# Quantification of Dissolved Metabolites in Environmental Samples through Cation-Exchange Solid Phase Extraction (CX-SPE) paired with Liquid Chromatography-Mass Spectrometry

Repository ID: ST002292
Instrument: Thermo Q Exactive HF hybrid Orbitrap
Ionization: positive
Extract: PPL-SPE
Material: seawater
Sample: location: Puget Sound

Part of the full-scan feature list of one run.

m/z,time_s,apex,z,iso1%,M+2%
260.186,107,4.1e5,-,-,-
179.107,107,2.7e5,-,-,-
150.091,107,2.4e5,-,-,-
198.128,108,5.1e6,1,15,-
276.144,108,4.7e5,-,-,-
476.307,108,4.3e5,-,-,-
122.097,109,1.0e6,1,8,-
432.280,109,8.4e5,1,18,-
156.138,110,5.4e5,-,-,-
193.144,110,5.1e5,-,-,-
109.102,110,3.5e5,-,-,-
231.170,110,2.9e5,-,-,-
388.254,111,1.3e6,1,18,-
262.165,111,5.3e5,-,-,-
234.134,111,4.1e5,-,-,-
184.170,111,2.5e5,-,-,-
135.102,112,1.3e6,1,7,-
155.107,112,2.9e5,-,-,-
344.228,113,1.7e6,1,16,-
108.081,113,5.9e5,-,-,-
327.201,113,3.0e5,-,-,-
85.077,115,3.6e5,-,-,-
207.102,116,2.4e5,-,-,-
225.112,117,2.1e5,-,-,-
300.202,118,2.6e6,1,14,4
283.175,118,1.5e6,1,13,-
142.123,118,2.5e5,-,-,-
246.170,118,7.7e5,1,14,-
201.112,118,5.7e5,1,13,-
218.139,118,4.9e5,-,-,-
306.155,118,3.8e5,1,11,-
259.165,118,3.6e5,-,-,-
334.186,118,3.0e5,-,-,-
446.260,118,2.8e5,-,-,-
119.086,118,2.7e5,-,-,-
368.099,118,2.7e5,-,-,-
192.160,119,3.0e5,-,-,-
239.149,122,5.6e6,1,11,2
367.094,122,4.5e6,-,-,-
256.175,122,1.8e6,1,11,-
137.096,122,4.0e5,-,-,-
284.207,122,3.0e5,-,-,-
183.102,123,8.9e5,1,10,-
165.091,123,5.7e5,1,9,-
138.091,123,5.4e5,-,-,-
234.097,124,2.0e5,-,-,-
262.129,125,2.3e5,-,-,-
402.233,126,5.4e5,1,18,-
80.050,126,2.1e5,-,-,-
195.123,128,1.0e7,1,9,1
114.092,128,6.8e6,1,7,-
240.180,128,9.0e5,1,10,-
133.086,128,3.1e5,-,-,-
177.112,128,2.0e5,-,-,-
212.149,129,1.1e6,1,8,-
358.207,132,1.0e6,1,15,-
180.102,132,3.3e5,-,-,-
169.086,133,1.5e6,1,10,-
204.123,133,1.0e6,-,-,-
232.154,133,1.0e6,-,-,-
187.096,133,7.8e5,-,-,-
151.075,133,5.2e5,-,-,-
95.086,133,5.0e5,-,-,-
245.149,133,3.3e5,-,-,-
209.078,133,2.5e5,-,-,-
227.175,134,1.3e6,1,11,-
123.081,134,7.8e5,-,-,-
203.139,134,6.4e5,-,-,-
278.160,134,5.8e5,-,-,-
292.175,134,4.0e5,-,-,-
264.144,134,4.0e5,-,-,-
285.228,134,3.4e5,-,-,-
124.076,134,3.0e5,-,-,-
110.060,134,2.8e5,-,-,-
239.139,134,2.8e5,-,-,-
185.081,134,2.6e5,-,-,-
248.149,134,2.5e5,-,-,-
105.070,134,2.4e5,-,-,-
237.123,134,2.3e5,-,-,-
184.097,134,2.2e5,-,-,-
314.181,135,2.1e6,-,-,-
152.071,135,1.6e6,-,-,-
168.123,135,1.5e6,-,-,-
297.154,135,7.5e5,-,-,-
196.154,135,6.6e5,-,-,-
250.128,135,6.2e5,-,-,-
260.149,135,5.9e5,-,-,-
89.060,135,5.6e5,-,-,-
109.065,135,4.7e5,-,-,-
232.118,135,4.3e5,-,-,-
233.150,135,4.3e5,-,-,-
228.123,135,4.0e5,-,-,-
234.134,135,3.6e5,-,-,-
199.108,135,3.4e5,-,-,-
130.086,135,3.3e5,-,-,-
304.175,135,2.9e5,-,-,-
262.165,135,2.9e5,-,-,-
181.097,135,2.7e5,-,-,-
196.097,135,2.4e5,-,-,-
197.081,135,2.4e5,-,-,-
281.150,135,2.3e5,-,-,-
81.070,135,2.3e5,-,-,-
229.118,135,2.3e5,-,-,-
198.112,135,2.2e5,-,-,-
290.196,135,2.2e5,-,-,-
293.149,135,2.2e5,-,-,-
267.134,135,2.1e5,-,-,-
156.102,135,2.0e5,-,-,-
273.144,135,2.0e5,-,-,-
279.134,135,2.0e5,-,-,-
210.113,135,2.0e5,-,-,-
217.107,135,1.9e5,-,-,-
183.113,135,1.9e5,-,-,-
168.102,135,1.9e5,-,-,-
167.107,135,1.9e5,-,-,-
151.096,136,4.6e6,1,6,-
124.087,136,2.7e6,1,7,-
166.086,136,1.9e6,1,9,-
190.107,136,1.5e6,-,-,-
155.070,136,9.2e5,-,-,-
100.076,136,7.9e5,-,-,-
173.081,136,6.0e5,-,-,-
218.139,136,5.8e5,-,-,-
127.075,136,4.4e5,-,-,-
276.181,136,3.4e5,-,-,-
298.186,136,3.0e5,-,-,-
223.108,136,3.0e5,-,-,-
132.102,136,2.7e5,-,-,-
242.139,136,2.7e5,-,-,-
137.060,136,2.5e5,-,-,-
253.128,136,1.4e6,-,-,-
270.155,136,9.9e5,-,-,-
125.082,136,7.5e5,-,-,-
170.118,136,3.5e5,-,-,-
171.113,139,2.3e6,1,9,-
225.207,141,2.0e5,-,-,-
110.072,142,3.0e5,-,-,-
354.099,159,3.1e5,1,9,-
209.102,159,2.2e5,-,-,-
309.041,160,2.7e6,-,-,-
144.982,171,2.5e6,1,4,44
429.016,171,1.0e6,1,7,43
353.936,171,5.1e5,-,-,-
233.915,171,5.0e5,1,7,90
456.027,171,3.9e5,1,7,45
250.941,171,3.9e5,-,-,-
252.940,171,3.4e5,-,-,-
411.989,172,1.1e6,1,6,47
162.009,172,6.0e5,1,4,45
370.962,172,2.9e5,-,-,-
397.973,172,2.3e5,-,-,-
355.934,172,1.9e5,-,-,-
72.081,178,3.8e5,-,-,-
121.040,187,2.3e5,1,8,-
138.128,190,3.3e5,1,10,-
239.175,199,7.1e5,-,-,-
171.084,216,2.8e6,1,7,1
153.074,216,1.8e6,-,-,-
229.096,226,2.4e5,-,-,-
296.045,228,7.6e5,-,-,-
150.112,233,7.6e5,1,7,-
111.092,234,3.7e5,1,6,-
250.988,258,2.3e6,-,-,-
274.274,258,1.9e5,-,-,-
383.153,279,3.6e5,1,15,-
131.162,279,2.3e5,-,-,-
130.159,282,2.5e6,-,-,-
117.114,291,3.6e5,-,-,-
107.967,292,2.1e5,-,-,-
319.055,292,1.9e5,-,-,-
73.077,294,2.2e5,-,-,-
88.076,301,2.3e5,-,-,-
120.081,304,5.0e5,1,9,-
166.086,304,4.7e5,-,-,-
136.062,305,3.2e5,-,-,-
265.003,305,2.3e5,-,-,-
276.196,305,2.1e5,-,-,-
174.136,309,2.4e5,1,12,-
91.030,328,3.9e5,-,-,-
116.107,329,3.5e5,1,7,-
340.083,336,3.0e5,-,-,-
383.217,346,2.7e5,-,-,-
199.127,359,3.5e5,-,-,-
141.074,361,4.3e6,1,7,1
142.080,363,1.3e6,1,7,4
132.102,411,4.1e5,1,8,-
95.061,419,2.2e6,-,-,-
153.077,427,2.5e5,-,-,-
118.123,428,5.2e5,1,8,-
127.073,436,4.8e5,-,-,-
133.099,437,4.1e5,1,8,-
87.094,437,1.9e5,-,-,-
112.087,438,6.0e6,1,6,-
111.092,438,5.6e6,-,-,-
97.076,438,3.2e6,-,-,-
124.087,438,2.0e6,1,7,-
110.072,438,1.3e6,-,-,-
113.108,438,1.3e6,-,-,-
122.071,438,1.3e6,-,-,-
126.103,438,1.1e6,-,-,-
109.076,438,1.0e6,-,-,-
137.082,438,9.4e5,-,-,-
140.082,438,9.1e5,-,-,-
136.087,438,8.6e5,-,-,-
154.097,438,8.2e5,-,-,-
151.098,438,7.8e5,-,-,-
129.102,438,7.4e5,-,-,-
163.098,438,6.4e5,-,-,-
150.103,438,6.2e5,-,-,-
168.113,438,5.9e5,-,-,-
165.114,438,5.5e5,-,-,-
99.092,438,5.2e5,-,-,-
149.082,438,4.9e5,-,-,-
138.103,438,4.8e5,-,-,-
113.071,438,4.5e5,-,-,-
125.071,438,4.5e5,-,-,-
175.098,438,4.2e5,-,-,-
148.087,438,4.1e5,-,-,-
126.066,438,4.0e5,-,-,-
181.108,438,3.9e5,-,-,-
178.109,438,3.8e5,-,-,-
190.108,438,3.8e5,-,-,-
164.093,438,3.8e5,-,-,-
166.098,438,3.6e5,-,-,-
139.098,438,3.5e5,-,-,-
167.093,438,3.4e5,-,-,-
99.056,438,3.4e5,-,-,-
177.113,438,3.3e5,-,-,-
202.109,438,3.1e5,-,-,-
140.118,438,2.9e5,-,-,-
139.087,438,2.7e5,-,-,-
152.082,438,2.7e5,-,-,-
138.066,438,2.6e5,-,-,-
207.124,438,2.6e5,-,-,-
195.124,438,2.4e5,-,-,-
134.071,438,2.4e5,-,-,-
108.056,438,2.3e5,-,-,-
128.082,438,2.3e5,-,-,-
189.113,438,2.3e5,-,-,-
192.124,438,2.2e5,-,-,-
143.118,438,2.1e5,-,-,-
123.092,438,2.1e5,-,-,-
412.390,438,2.1e5,-,-,-
156.077,438,2.0e5,-,-,-
176.093,438,2.0e5,-,-,-
96.056,438,2.0e5,-,-,-
164.082,438,2.0e5,-,-,-
114.066,438,2.0e5,-,-,-
180.113,438,1.9e5,-,-,-
216.124,438,1.9e5,-,-,-
204.125,438,1.9e5,-,-,-
87.092,439,5.0e6,-,-,-
101.071,439,3.6e6,-,-,-
73.077,439,2.8e6,-,-,-
98.072,439,2.3e6,1,5,-
85.077,439,9.8e5,-,-,-
130.098,439,8.8e5,-,-,-
115.087,439,5.6e5,-,-,-
102.067,439,5.4e5,-,-,-
127.087,439,4.8e5,-,-,-
103.087,439,4.0e5,-,-,-
142.098,439,3.5e5,-,-,-
145.097,439,3.3e5,-,-,-
84.056,439,2.6e5,-,-,-
89.071,439,2.5e5,-,-,-
117.066,439,2.4e5,-,-,-
131.082,439,2.4e5,-,-,-
100.087,439,2.2e5,-,-,-
170.129,439,1.9e5,-,-,-
87.092,444,7.6e6,-,-,-
101.071,444,4.3e6,-,-,-
73.077,444,3.8e6,-,-,-
111.092,444,3.3e6,-,-,-
98.072,444,2.4e6,-,-,-
97.076,444,2.3e6,-,-,-
85.077,444,1.6e6,-,-,-
129.102,444,1.0e6,-,-,-
126.103,444,9.0e5,-,-,-
113.108,444,7.4e5,-,-,-
140.082,444,6.7e5,-,-,-
115.087,444,6.6e5,-,-,-
102.067,444,5.6e5,-,-,-
122.071,444,5.4e5,-,-,-
99.092,444,5.2e5,-,-,-
136.087,444,5.1e5,-,-,-
127.087,444,5.1e5,-,-,-
103.087,444,4.8e5,-,-,-
113.071,444,4.3e5,-,-,-
168.113,444,4.2e5,-,-,-
163.098,444,4.1e5,-,-,-
151.098,444,4.0e5,-,-,-
75.056,444,3.9e5,-,-,-
165.114,444,3.7e5,-,-,-
145.097,444,3.6e5,-,-,-
138.103,444,3.2e5,-,-,-
100.087,444,3.2e5,-,-,-
150.103,444,3.0e5,-,-,-
117.066,444,2.8e5,-,-,-
89.071,444,2.7e5,-,-,-
126.066,444,2.7e5,-,-,-
149.082,444,2.6e5,-,-,-
142.098,444,2.5e5,-,-,-
128.082,444,2.5e5,-,-,-
175.098,444,2.4e5,-,-,-
167.093,444,2.4e5,-,-,-
131.082,444,2.3e5,-,-,-
88.076,444,2.3e5,-,-,-
152.082,444,2.3e5,-,-,-
148.087,444,2.1e5,-,-,-
70.066,444,2.0e5,-,-,-
195.124,444,2.0e5,-,-,-
111.092,449,7.3e6,-,-,-
112.087,449,6.5e6,1,5,-
97.076,449,4.2e6,-,-,-
87.092,449,3.7e6,-,-,-
98.072,449,2.2e6,-,-,-
113.108,449,1.9e6,-,-,-
110.072,449,1.5e6,-,-,-
126.103,449,1.3e6,-,-,-
122.071,449,1.2e6,-,-,-
186.124,449,1.2e6,-,-,-
101.071,449,1.1e6,-,-,-
109.076,449,1.1e6,-,-,-
136.087,449,1.0e6,-,-,-
137.082,449,9.8e5,-,-,-
140.082,449,9.8e5,-,-,-
129.102,449,9.6e5,-,-,-
154.097,449,8.7e5,-,-,-
151.098,449,8.5e5,-,-,-
73.077,449,8.4e5,-,-,-
150.103,449,7.3e5,-,-,-
163.098,449,7.3e5,-,-,-
99.092,449,7.1e5,-,-,-
153.113,449,6.9e5,-,-,-
168.113,449,6.8e5,-,-,-
138.103,449,6.8e5,-,-,-
85.077,449,6.4e5,-,-,-
149.082,449,5.7e5,-,-,-
165.114,449,5.7e5,-,-,-
115.087,449,5.3e5,-,-,-
113.071,449,5.0e5,-,-,-
139.098,449,4.7e5,-,-,-
152.118,449,4.7e5,-,-,-
178.108,449,4.5e5,-,-,-
127.087,449,4.4e5,-,-,-
190.108,449,4.2e5,-,-,-
126.066,449,4.2e5,-,-,-
175.098,449,4.1e5,-,-,-
181.108,449,4.1e5,-,-,-
167.093,449,4.1e5,-,-,-
148.087,449,4.0e5,-,-,-
166.098,449,4.0e5,-,-,-
140.118,449,3.9e5,-,-,-
142.098,449,3.7e5,-,-,-
164.093,449,3.6e5,-,-,-
139.087,449,3.3e5,-,-,-
103.087,449,3.3e5,-,-,-
177.114,449,3.2e5,-,-,-
100.087,449,3.0e5,-,-,-
138.066,449,2.9e5,-,-,-
143.118,449,2.9e5,-,-,-
108.056,449,2.9e5,-,-,-
141.102,449,2.8e5,-,-,-
152.082,449,2.8e5,-,-,-
134.071,449,2.7e5,-,-,-
128.082,449,2.6e5,-,-,-
123.092,449,2.6e5,-,-,-
156.077,449,2.6e5,-,-,-
207.124,449,2.6e5,-,-,-
195.124,449,2.5e5,-,-,-
176.093,449,2.2e5,-,-,-
189.113,449,2.2e5,-,-,-
114.066,449,2.1e5,-,-,-
231.134,449,2.0e5,-,-,-
232.119,449,2.0e5,-,-,-
139.123,449,2.0e5,-,-,-
96.056,449,1.9e5,-,-,-
118.086,451,3.6e5,-,-,-
91.030,451,3.2e5,-,-,-
60.045,452,4.1e5,-,-,-
213.123,454,3.4e5,-,-,-
119.991,454,2.4e5,-,-,-
180.008,455,1.6e6,-,-,-
239.064,455,1.1e6,1,6,-
60.058,455,3.4e5,-,-,-
181.011,456,9.3e7,1,3,-
367.094,458,1.2e7,1,6,-
423.183,458,4.6e5,-,-,-
445.165,459,9.2e5,-,-,-
250.051,459,5.7e5,1,11,10
93.022,459,2.4e5,-,-,-
88.076,459,2.3e5,-,-,-
112.087,461,4.8e6,1,5,-
111.092,461,4.5e6,-,-,-
87.092,461,3.6e6,-,-,-
97.076,461,2.8e6,-,-,-
98.072,461,2.1e6,-,-,-
101.071,461,1.7e6,-,-,-
73.077,461,1.4e6,-,-,-
113.108,461,1.2e6,-,-,-
